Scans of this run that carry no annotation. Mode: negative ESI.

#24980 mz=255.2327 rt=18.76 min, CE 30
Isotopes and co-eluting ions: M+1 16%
(173.0458, 8)|(255.2327, 1000)

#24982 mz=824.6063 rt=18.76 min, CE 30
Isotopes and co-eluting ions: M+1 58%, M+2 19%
(97.0661, 44)|(100.9335, 1000)|(101.9341, 33)|(115.9208, 28)|(158.9753, 730)|(159.0671, 38)|(159.9767, 34)

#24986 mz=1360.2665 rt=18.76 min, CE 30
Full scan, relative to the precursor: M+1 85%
(218.9977, 178)|(664.6189, 1000)

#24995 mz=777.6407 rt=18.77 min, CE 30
(112.9856, 1000)|(113.8841, 87)|(132.8710, 89)|(141.0175, 297)|(367.8358, 107)|(389.2546, 216)|(717.5845, 211)

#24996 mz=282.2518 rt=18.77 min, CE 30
(129.1117, 66)|(201.0257, 115)|(248.1863, 68)|(282.2517, 1000)

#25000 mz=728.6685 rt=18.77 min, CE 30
(254.2206, 156)|(278.2480, 71)|(279.2351, 163)|(281.2479, 461)|(379.6559, 76)|(425.4188, 115)|(437.4193, 133)|(438.4170, 72)|(667.6381, 139)|(668.6432, 1000)

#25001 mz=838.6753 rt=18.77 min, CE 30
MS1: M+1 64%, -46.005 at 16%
(141.0168, 1000)|(173.0453, 383)|(262.9187, 43)|(307.7135, 36)|(696.6537, 236)

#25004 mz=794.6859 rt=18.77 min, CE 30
(85.0295, 23)|(97.0658, 37)|(100.9335, 1000)|(101.9339, 62)|(129.0557, 57)|(158.9753, 712)|(159.0667, 43)|(159.9765, 30)|(186.1327, 26)|(664.6345, 28)|(782.7842, 29)

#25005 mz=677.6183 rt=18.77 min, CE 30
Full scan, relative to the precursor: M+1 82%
(83.5800, 858)|(126.2009, 850)|(211.5913, 875)|(338.3671, 744)|(392.3868, 1000)|(551.0270, 827)

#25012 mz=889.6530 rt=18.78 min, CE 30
(141.0172, 136)|(168.0441, 148)|(253.1261, 77)|(257.2250, 80)|(301.2190, 195)|(409.4069, 191)|(665.9523, 77)|(703.9932, 76)|(794.6099, 72)|(815.7001, 1000)|(816.7032, 149)

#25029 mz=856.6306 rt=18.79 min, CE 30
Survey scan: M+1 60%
(97.0659, 28)|(100.9335, 1000)|(101.9337, 35)|(158.9754, 792)|(159.0670, 35)|(159.9762, 25)

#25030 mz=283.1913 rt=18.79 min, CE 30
(201.0260, 1000)

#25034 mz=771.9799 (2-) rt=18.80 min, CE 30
(152.9701, 95)|(152.9963, 197)|(246.1984, 86)|(301.2182, 127)|(303.2332, 1000)|(304.2365, 141)|(305.2505, 214)|(439.2246, 99)|(475.8821, 95)|(480.0720, 84)|(498.2763, 76)|(696.6554, 346)|(1106.5919, 108)

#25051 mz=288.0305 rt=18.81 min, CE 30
(59.0138, 1000)|(185.9630, 46)|(203.9727, 128)|(227.9730, 158)|(228.9801, 55)

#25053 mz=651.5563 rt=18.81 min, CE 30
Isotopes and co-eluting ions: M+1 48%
(98.9594, 979)|(139.9318, 1000)|(299.9962, 933)|(315.2830, 813)|(445.0627, 847)

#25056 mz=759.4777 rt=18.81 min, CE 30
(118.0005, 34)|(137.8410, 33)|(152.9957, 257)|(270.2459, 27)|(275.2028, 36)|(277.2183, 184)|(279.2328, 257)|(303.2330, 1000)|(303.2751, 64)|(304.2374, 129)|(305.2485, 281)|(306.2536, 37)|(384.3553, 32)|(412.3899, 43)|(439.2274, 78)|(468.4398, 37)|(488.2871, 39)|(697.6543, 47)|(698.6567, 692)|(699.6585, 281)

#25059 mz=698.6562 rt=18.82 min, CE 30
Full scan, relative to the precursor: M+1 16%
(253.2172, 17)|(270.2520, 18)|(331.3060, 19)|(365.3828, 17)|(366.3825, 31)|(367.3844, 24)|(383.3552, 24)|(384.3586, 58)|(385.3598, 31)|(411.3885, 44)|(412.3936, 63)|(413.3911, 52)|(427.3997, 29)|(428.4045, 27)|(455.4301, 44)|(456.4348, 36)|(467.4312, 23)|(468.4325, 34)|(619.2982, 17)|(632.6411, 18)|(662.6354, 30)|(698.6574, 1000)

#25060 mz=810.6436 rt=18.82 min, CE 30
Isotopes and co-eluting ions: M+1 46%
(112.9855, 1000)|(501.6040, 57)|(542.9015, 58)|(748.1431, 70)

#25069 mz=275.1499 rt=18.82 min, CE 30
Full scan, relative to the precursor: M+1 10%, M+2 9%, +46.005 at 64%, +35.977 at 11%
(59.0139, 943)|(75.0389, 746)|(87.0085, 904)|(172.2177, 723)|(275.1526, 1000)

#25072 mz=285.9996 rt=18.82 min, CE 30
(59.0138, 1000)|(121.1386, 174)

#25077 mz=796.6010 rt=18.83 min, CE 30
(96.5176, 913)|(99.2507, 766)|(106.8054, 871)|(116.5293, 864)|(177.7436, 1000)|(477.8315, 853)

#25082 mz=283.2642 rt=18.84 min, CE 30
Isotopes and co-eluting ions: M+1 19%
(201.0251, 7)|(283.2642, 1000)

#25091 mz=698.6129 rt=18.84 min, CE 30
(196.1028, 323)|(237.0431, 341)|(286.2596, 397)|(384.3598, 524)|(385.3622, 371)|(411.4011, 392)|(412.3913, 1000)|(413.3946, 404)|(454.4290, 362)|(455.4346, 544)|(456.4337, 375)|(467.4301, 433)|(468.4341, 589)

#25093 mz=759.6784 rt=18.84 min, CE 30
(95.0328, 38)|(152.9957, 264)|(275.2032, 34)|(277.2166, 265)|(278.2225, 70)|(279.2340, 247)|(280.2398, 48)|(303.2328, 1000)|(303.2752, 51)|(304.2365, 182)|(305.2496, 372)|(306.2530, 59)|(439.2256, 83)|(441.2450, 39)|(499.3760, 35)|(565.2486, 39)|(699.6641, 129)

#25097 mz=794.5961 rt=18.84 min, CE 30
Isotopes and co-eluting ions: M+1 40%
(88.8973, 600)|(91.9335, 763)|(100.9339, 1000)|(118.9677, 488)|(136.8781, 645)|(143.8940, 561)|(158.9762, 654)|(459.7059, 531)

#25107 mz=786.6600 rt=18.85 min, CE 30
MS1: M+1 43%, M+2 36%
(110.4451, 1000)|(121.0300, 881)

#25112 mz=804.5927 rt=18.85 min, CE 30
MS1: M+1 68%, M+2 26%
(93.6117, 128)|(118.8928, 175)|(205.3134, 155)|(804.5921, 1000)

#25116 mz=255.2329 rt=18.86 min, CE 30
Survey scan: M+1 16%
(173.0457, 8)|(255.2327, 1000)

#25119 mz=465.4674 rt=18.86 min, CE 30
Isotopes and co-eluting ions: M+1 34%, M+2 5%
(59.0138, 187)|(61.9880, 31)|(405.2862, 61)|(406.2866, 17)|(465.4681, 1000)

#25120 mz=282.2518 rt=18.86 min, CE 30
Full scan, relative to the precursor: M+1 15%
(66.2949, 57)|(74.9326, 65)|(76.6843, 68)|(137.3844, 65)|(150.7683, 73)|(261.2188, 85)|(282.2519, 1000)

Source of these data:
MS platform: Thermo Orbitrap ID-X Tribrid
Study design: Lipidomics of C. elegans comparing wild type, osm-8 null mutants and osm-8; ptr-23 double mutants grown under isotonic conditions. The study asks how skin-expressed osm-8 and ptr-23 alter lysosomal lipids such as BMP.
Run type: pooled QC
Method: negative mode lipidomics, C18
Sample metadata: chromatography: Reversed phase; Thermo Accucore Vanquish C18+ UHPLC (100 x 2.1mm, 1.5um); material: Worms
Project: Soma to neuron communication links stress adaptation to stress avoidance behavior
